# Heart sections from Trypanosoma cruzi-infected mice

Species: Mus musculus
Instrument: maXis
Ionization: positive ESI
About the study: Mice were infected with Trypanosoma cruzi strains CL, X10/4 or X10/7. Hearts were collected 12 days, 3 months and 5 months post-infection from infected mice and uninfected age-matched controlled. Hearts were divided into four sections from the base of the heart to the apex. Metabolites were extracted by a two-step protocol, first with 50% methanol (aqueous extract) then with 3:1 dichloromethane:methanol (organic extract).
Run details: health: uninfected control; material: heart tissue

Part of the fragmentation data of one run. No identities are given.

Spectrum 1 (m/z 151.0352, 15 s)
(82.0141,17)
(83.0161,9)
(86.9933,49)
(87.9936,8)
(96.9892,5)
(97.0110,7)
(100.0271,20)
(103.0297,3)
(105.0037,100)
(114.9890,2)
(118.0360,41)
(119.0357,8)
(120.0325,4)
(123.0142,55)
(124.0115,2)
(124.0854,5)
(128.0209,27)
(146.0304,29)

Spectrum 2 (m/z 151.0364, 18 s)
(82.0139,19)
(86.9925,60)
(87.9940,7)
(88.9916,4)
(96.9875,5)
(98.9921,2)
(100.0241,43)
(101.0249,3)
(102.0249,4)
(105.0031,100)
(107.0024,4)
(110.0087,10)
(118.0344,40)
(119.0316,3)
(123.0155,60)
(124.0163,5)
(125.0173,3)
(128.0194,39)
(129.0181,7)
(146.0304,24)
(148.0265,4)

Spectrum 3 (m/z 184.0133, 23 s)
(74.9546,16)
(97.9697,47)
(100.9896,15)
(107.0054,14)
(110.0220,15)
(113.9620,47)
(116.9890,13)
(118.0375,15)
(119.0159,12)
(120.0545,14)
(123.0562,13)
(127.9700,11)
(131.9759,23)
(132.0157,12)
(135.9983,16)
(136.9528,16)
(138.9885,12)
(142.0335,16)
(154.9080,20)
(154.9859,14)
(155.9917,13)
(156.9437,12)
(163.9870,13)
(166.0061,23)
(174.9839,27)
(179.0633,12)
(181.9993,55)
(184.0123,100)

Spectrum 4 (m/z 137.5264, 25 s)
(92.0232,21)
(92.0507,12)
(94.0411,28)
(95.0426,23)
(102.0196,17)
(103.0171,13)
(110.0342,97)
(111.0318,26)
(118.9271,21)
(119.0369,100)
(119.9190,14)
(120.0346,13)
(125.9651,16)

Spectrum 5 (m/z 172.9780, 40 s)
(84.9609,100)
(85.0143,14)
(89.9406,9)
(90.9007,26)
(102.9709,53)
(104.9639,11)
(121.0222,6)
(123.0104,9)
(128.9230,12)
(128.9858,4)
(129.0183,15)
(131.9732,6)
(137.9369,17)
(139.0394,22)
(146.9647,8)
(150.9382,9)
(154.9468,16)
(155.9751,17)

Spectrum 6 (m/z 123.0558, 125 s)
(78.0322,9)
(80.0500,74)
(96.0443,21)
(106.0310,6)
(123.0569,100)

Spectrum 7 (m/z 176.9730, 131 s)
(88.9883,17)
(90.9480,31)
(91.0540,100)
(97.0076,14)
(100.9422,16)
(103.0241,10)
(105.0027,11)
(107.9510,31)
(108.9597,12)
(119.0520,8)
(121.0353,14)
(123.0157,14)
(125.9637,52)
(130.9966,15)
(142.9818,13)
(145.0272,7)
(150.9743,21)
(153.9464,10)
(160.0463,14)
(172.9960,12)

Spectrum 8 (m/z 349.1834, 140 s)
(75.0434,9)
(81.0349,8)
(83.9821,11)
(91.0416,9)
(92.0606,10)
(96.0620,10)
(105.0704,16)
(106.0653,25)
(107.0561,14)
(111.0102,9)
(113.9967,9)
(119.0067,12)
(135.0849,11)
(136.0650,23)
(152.1170,10)
(154.1054,10)
(159.0984,10)
(160.0477,11)
(163.1319,11)
(172.1107,8)
(180.1034,13)
(195.0127,9)
(204.0940,12)
(215.1046,9)
(226.1117,11)
(231.1068,10)
(273.1220,14)
(349.1844,100)

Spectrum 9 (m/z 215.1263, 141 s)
(79.0228,11)
(82.0530,10)
(90.9023,7)
(95.0165,20)
(97.0298,8)
(98.0974,8)
(102.0466,5)
(111.0787,7)
(123.1062,17)
(127.0581,17)
(133.0183,6)
(137.0514,11)
(137.0942,11)
(144.9185,10)
(158.0119,11)
(172.0897,13)
(174.0708,11)
(176.9804,8)
(177.0089,9)
(180.1394,13)
(187.0619,8)
(198.1123,11)
(205.9016,12)
(215.1238,100)

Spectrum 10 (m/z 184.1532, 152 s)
(75.0858,3)
(79.9599,4)
(85.0645,35)
(85.0856,8)
(86.8666,4)
(97.0246,6)
(97.9708,7)
(101.9459,4)
(102.0931,11)
(104.0611,4)
(105.0699,7)
(115.0984,6)
(116.9744,5)
(117.0697,5)
(117.9760,3)
(118.9666,6)
(119.9653,4)
(123.0411,4)
(123.0833,6)
(125.0992,5)
(128.0602,6)
(131.9776,6)
(141.0703,5)
(156.1392,100)
(157.0183,6)
(166.9548,6)

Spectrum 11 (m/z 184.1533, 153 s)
(74.9534,27)
(78.0466,27)
(79.0550,40)
(80.0603,32)
(81.0679,47)
(85.0643,67)
(93.0691,29)
(94.0774,25)
(95.0881,22)
(99.0612,24)
(100.0742,25)
(102.0898,28)
(103.0919,28)
(116.9738,45)
(117.9807,24)
(119.9683,35)
(121.0923,49)
(132.9730,20)
(143.0869,36)
(156.1008,24)
(156.1395,100)
(156.9556,46)
(157.1160,25)
(157.1425,24)
(165.0913,22)
(168.9861,19)
(184.1539,67)

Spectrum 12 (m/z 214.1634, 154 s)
(79.0210,100)
(80.0205,8)
(81.0688,16)
(87.0461,8)
(91.0544,10)
(95.0150,31)
(97.0299,15)
(97.0668,8)
(99.0620,8)
(105.0738,10)
(109.1060,16)
(113.0073,8)
(115.0588,19)
(116.9895,15)
(118.0809,10)
(122.8953,8)
(127.0601,8)
(137.0623,8)
(137.0978,31)
(140.9818,8)
(149.0958,10)
(151.0248,16)
(152.9839,10)
(161.1124,9)
(167.9811,10)
(175.0647,7)
(191.1478,18)
(191.9716,8)

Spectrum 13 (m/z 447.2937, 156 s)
(75.0459,7)
(79.0552,13)
(81.0684,16)
(83.0527,19)
(90.9458,6)
(91.0553,10)
(97.0677,11)
(99.0465,13)
(101.0596,16)
(105.0718,15)
(109.0619,9)
(119.0860,7)
(123.0557,13)
(124.0818,10)
(124.9995,11)
(129.0567,7)
(130.9991,8)
(137.0997,10)
(139.0748,7)
(151.9756,7)
(159.0866,10)
(163.1089,10)
(184.0840,7)
(255.1265,7)
(294.8760,9)
(445.2632,7)
(445.2896,9)
(447.2923,100)

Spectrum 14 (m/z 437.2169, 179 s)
(80.0592,5)
(81.0697,6)
(85.0294,30)
(95.0853,5)
(99.0431,4)
(105.0430,5)
(119.0838,5)
(129.0801,9)
(140.0707,5)
(141.9952,5)
(143.0835,7)
(145.1028,5)
(147.1156,5)
(154.9863,7)
(157.1339,4)
(172.0785,4)
(181.1050,5)
(184.0745,18)
(208.9765,4)
(214.9327,5)
(237.9705,3)
(259.2404,3)
(281.0585,5)
(316.0276,5)
(333.9774,5)
(339.2932,4)
(377.2669,4)
(437.2169,100)

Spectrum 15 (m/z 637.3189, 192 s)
(81.0340,2)
(83.0481,2)
(86.0960,10)
(93.0713,1)
(95.0859,1)
(98.9850,1)
(101.0589,2)
(102.0640,1)
(105.0698,1)
(111.0433,3)
(125.0000,6)
(129.0559,1)
(147.0656,1)
(184.0747,28)
(185.0742,1)
(198.1222,1)
(202.1209,1)
(341.3109,1)
(463.3432,2)
(495.3638,1)
(565.2588,1)
(617.3458,1)
(634.3782,1)
(635.3800,1)
(635.4341,2)
(637.3209,100)

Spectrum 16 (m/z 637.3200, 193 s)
(81.0326,2)
(81.0686,1)
(83.0498,1)
(86.0963,10)
(98.9842,2)
(101.0599,2)
(111.0426,3)
(112.0465,1)
(125.0006,8)
(129.0529,1)
(148.0697,1)
(184.0742,31)
(185.0786,1)
(341.3067,1)
(463.3453,2)
(565.2653,1)
(637.3206,100)

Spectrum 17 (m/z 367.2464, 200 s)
(82.0745,10)
(92.9626,9)
(93.0724,15)
(99.0445,7)
(101.9627,9)
(105.0684,11)
(109.0998,12)
(119.0923,13)
(123.0835,11)
(135.1177,8)
(137.0957,9)
(140.9804,9)
(149.0094,9)
(150.1321,8)
(158.9945,12)
(171.1188,12)
(177.1637,7)
(188.9251,8)
(199.9364,11)
(215.1364,12)
(222.1591,10)
(259.9990,7)
(267.0584,7)
(275.1903,8)
(283.0945,9)
(285.9513,8)
(309.2766,17)
(367.2462,100)

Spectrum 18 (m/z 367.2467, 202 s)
(74.9211,7)
(82.0738,8)
(91.0536,6)
(92.0581,6)
(95.0864,9)
(98.9838,5)
(107.0457,6)
(109.1034,5)
(118.9794,13)
(136.9499,5)
(136.9842,11)
(137.0997,6)
(152.0621,6)
(154.0238,6)
(156.0926,6)
(164.9970,6)
(175.1478,6)
(186.0886,6)
(199.0048,8)
(199.1496,6)
(201.9407,10)
(280.0341,6)
(307.1553,8)
(309.2823,25)
(309.3265,7)
(310.3051,5)
(331.2852,8)
(367.2446,100)

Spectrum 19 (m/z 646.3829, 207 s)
(86.0966,31)
(98.9855,2)
(104.1068,3)
(125.0005,25)
(184.0748,100)
(185.0774,4)
(629.3522,2)

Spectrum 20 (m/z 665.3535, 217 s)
(81.0332,6)
(81.0708,3)
(83.0495,4)
(85.1008,3)
(86.0964,30)
(93.0716,2)
(95.0844,2)
(98.9840,5)
(111.0431,3)
(123.0557,8)
(125.0006,24)
(143.0112,2)
(184.0748,100)
(185.0777,6)
(341.3078,6)
(521.3806,3)
(662.4149,3)
(663.4692,3)
(665.3521,60)

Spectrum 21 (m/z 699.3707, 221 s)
(81.0695,3)
(86.0966,30)
(87.0983,3)
(95.0851,3)
(98.9846,2)
(99.0442,5)
(104.1074,3)
(109.1003,2)
(124.9998,26)
(143.0109,2)
(184.0745,100)
(185.0777,5)
(341.3098,3)
(439.3439,11)
(440.3477,5)

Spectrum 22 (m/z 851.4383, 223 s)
(83.0495,2)
(86.0960,18)
(95.0858,2)
(101.0598,4)
(111.0452,5)
(125.0003,12)
(129.0553,5)
(184.0739,100)
(185.0761,7)
(851.4396,51)

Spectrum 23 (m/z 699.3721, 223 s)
(81.0703,3)
(86.0959,24)
(95.0857,4)
(98.9838,2)
(99.0440,4)
(104.1088,3)
(109.1013,3)
(125.0002,19)
(184.0737,100)
(185.0785,4)
(341.3048,2)
(439.3421,20)
(440.3474,6)

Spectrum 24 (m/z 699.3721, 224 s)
(81.0692,5)
(83.0851,3)
(85.0287,2)
(85.1019,4)
(86.0965,34)
(95.0854,5)
(98.9848,4)
(99.0442,5)
(104.1071,3)
(109.1022,2)
(125.0005,29)
(184.0741,100)
(185.0760,4)
(267.2665,2)
(341.3115,4)
(395.3132,2)
(439.3429,17)
(440.3474,6)
(695.3964,3)
(696.4022,5)

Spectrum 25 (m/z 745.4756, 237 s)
(79.0530,2)
(81.0701,8)
(83.0481,5)
(83.0852,3)
(85.1009,3)
(86.0964,26)
(91.0534,2)
(93.0695,2)
(95.0853,7)
(98.9841,3)
(101.0602,15)
(109.1040,2)
(111.0444,10)
(125.0000,16)
(129.0558,13)
(183.1024,2)
(184.0739,100)
(185.0764,7)
(201.1129,2)
(255.1978,2)
(327.2542,2)
(603.5380,10)
(604.5397,5)
(605.5505,2)

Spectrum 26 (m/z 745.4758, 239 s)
(79.0536,4)
(81.0695,7)
(83.0483,5)
(83.0852,4)
(85.1010,2)
(86.0964,24)
(91.0545,2)
(93.0699,3)
(95.0859,6)
(101.0593,12)
(107.0859,2)
(109.1010,2)
(111.0440,12)
(125.0006,20)
(129.0543,10)
(147.0656,3)
(184.0742,100)
(185.0762,10)
(201.1134,6)
(327.2543,3)
(341.3044,3)
(603.5350,13)
(604.5416,5)

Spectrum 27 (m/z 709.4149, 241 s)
(81.0339,3)
(81.0698,2)
(83.0499,4)
(85.0281,3)
(85.1005,2)
(86.0960,23)
(87.0993,4)
(91.0532,2)
(93.0704,3)
(98.9835,2)
(101.0596,7)
(104.1081,3)
(111.0452,6)
(112.0480,2)
(125.0004,22)
(143.0084,3)
(184.0742,68)
(185.0778,4)
(215.1298,2)
(369.1585,3)
(563.3620,2)
(583.2741,3)
(709.4157,100)

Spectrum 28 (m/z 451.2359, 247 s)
(77.0371,6)
(91.0536,2)
(95.0490,15)
(105.0449,28)
(106.0475,3)
(125.0006,3)
(152.0615,15)
(153.0699,19)
(175.0175,14)
(179.0600,2)
(184.0746,4)
(187.0299,3)
(193.0252,2)
(215.0275,4)
(233.0376,15)
(234.0447,3)
(251.0473,100)
(252.0510,9)
(269.0618,2)
(273.0290,4)
(413.1834,3)

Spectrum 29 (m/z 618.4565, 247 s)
(86.0971,15)
(87.0414,3)
(87.1005,3)
(95.0860,11)
(97.0984,3)
(101.0622,8)
(107.0610,3)
(111.0472,5)
(124.0833,5)
(124.9986,23)
(129.0530,10)
(142.0850,4)
(149.0764,6)
(150.0698,3)
(160.9912,3)
(162.9795,3)
(184.0737,100)
(185.0732,6)
(189.0119,3)
(215.1306,8)
(231.2099,3)
(255.1955,3)
(267.2796,4)
(301.2086,5)
(341.2695,4)
(375.2253,3)
(431.3117,4)
(618.4576,17)

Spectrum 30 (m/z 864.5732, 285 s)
(86.0964,20)
(125.0000,14)
(184.0742,100)
(185.0771,6)

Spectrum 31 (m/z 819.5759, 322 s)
(86.0964,21)
(125.0000,17)
(184.0740,100)
(185.0770,9)

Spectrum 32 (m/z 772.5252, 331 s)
(79.0546,9)
(81.0690,7)
(85.1002,2)
(86.0963,27)
(91.0542,10)
(93.0694,9)
(95.0828,5)
(105.0692,5)
(107.0865,4)
(117.0684,5)
(119.0849,4)
(121.0995,3)
(125.0002,21)
(131.0846,3)
(133.1000,3)
(171.1171,2)
(184.0735,100)
(185.0750,6)
(203.1812,2)
(342.3112,2)
(385.2712,8)
(388.2544,3)
(627.5285,4)
(628.5325,4)
(629.5440,3)
(772.5278,2)

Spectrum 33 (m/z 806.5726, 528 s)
(86.0965,25)
(125.0005,17)
(146.9825,4)
(184.0743,100)
(185.0775,5)

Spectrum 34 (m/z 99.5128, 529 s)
(74.9373,19)
(75.0719,15)
(78.9996,27)
(88.0042,26)
(92.9504,14)
(97.0083,100)
(97.1175,8)

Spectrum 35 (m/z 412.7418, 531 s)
(79.0539,34)
(91.0542,71)
(93.0711,29)
(95.0852,28)
(105.0669,30)
(124.0853,32)
(124.9985,41)
(129.0674,37)
(132.9921,36)
(134.9962,24)
(146.9719,28)
(146.9975,28)
(154.9981,100)
(156.9948,43)
(164.9965,24)
(167.0077,34)
(176.9264,29)
(178.9961,31)
(184.0731,33)
(188.9254,41)
(201.9512,27)
(211.0143,38)
(213.9366,50)
(219.0166,25)
(226.9399,26)
(228.9431,27)
(246.9510,30)
(266.9534,33)

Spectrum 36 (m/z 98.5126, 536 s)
(74.9408,16)
(82.9973,19)
(84.9470,13)
(87.0042,100)
(88.0064,22)
(88.9546,14)
(90.9473,38)
(93.0095,21)
(95.0112,25)
(96.0102,72)
(97.0094,21)

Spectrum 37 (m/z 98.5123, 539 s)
(75.0005,11)
(77.9987,7)
(84.0040,10)
(85.9478,12)
(87.0030,99)
(90.9489,37)
(92.9511,6)
(96.0104,100)
(97.0087,16)

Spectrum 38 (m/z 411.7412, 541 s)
(81.0700,25)
(91.0555,74)
(102.9692,32)
(105.0410,32)
(105.0709,72)
(113.9646,26)
(124.0866,25)
(125.0027,25)
(134.9906,30)
(137.0616,25)
(138.0087,27)
(149.0005,32)
(153.0022,51)
(153.9928,30)
(156.9978,29)
(165.0022,49)
(166.9817,33)
(168.9988,25)
(174.9336,25)
(184.9899,64)
(185.0132,33)
(188.9274,100)
(206.9284,28)
(212.9450,33)
(213.9577,42)
(215.0171,26)
(228.0625,25)
(359.1684,68)

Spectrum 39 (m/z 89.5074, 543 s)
(77.9989,21)
(81.6277,11)
(84.5004,56)
(87.0040,100)
(87.7202,21)

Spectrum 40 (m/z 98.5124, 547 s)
(74.9356,8)
(84.0036,7)
(85.9454,3)
(87.0048,90)
(87.1038,5)
(90.9473,43)
(92.9516,4)
(95.0107,10)
(96.0097,100)

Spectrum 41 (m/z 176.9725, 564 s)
(81.9597,15)
(84.9614,23)
(89.9406,15)
(90.9482,100)
(91.0577,20)
(91.9606,13)
(92.0566,14)
(99.0040,12)
(107.9482,15)
(108.9564,18)
(113.9651,23)
(114.9737,14)
(115.9824,13)
(117.9362,12)
(117.9773,14)
(120.9831,14)
(125.9637,20)
(125.9842,12)
(128.9538,18)
(131.0026,23)
(132.9756,16)
(135.9443,21)
(141.9607,14)
(142.9881,18)
(146.9643,20)
(148.0564,15)
(150.9527,17)
(151.0740,18)
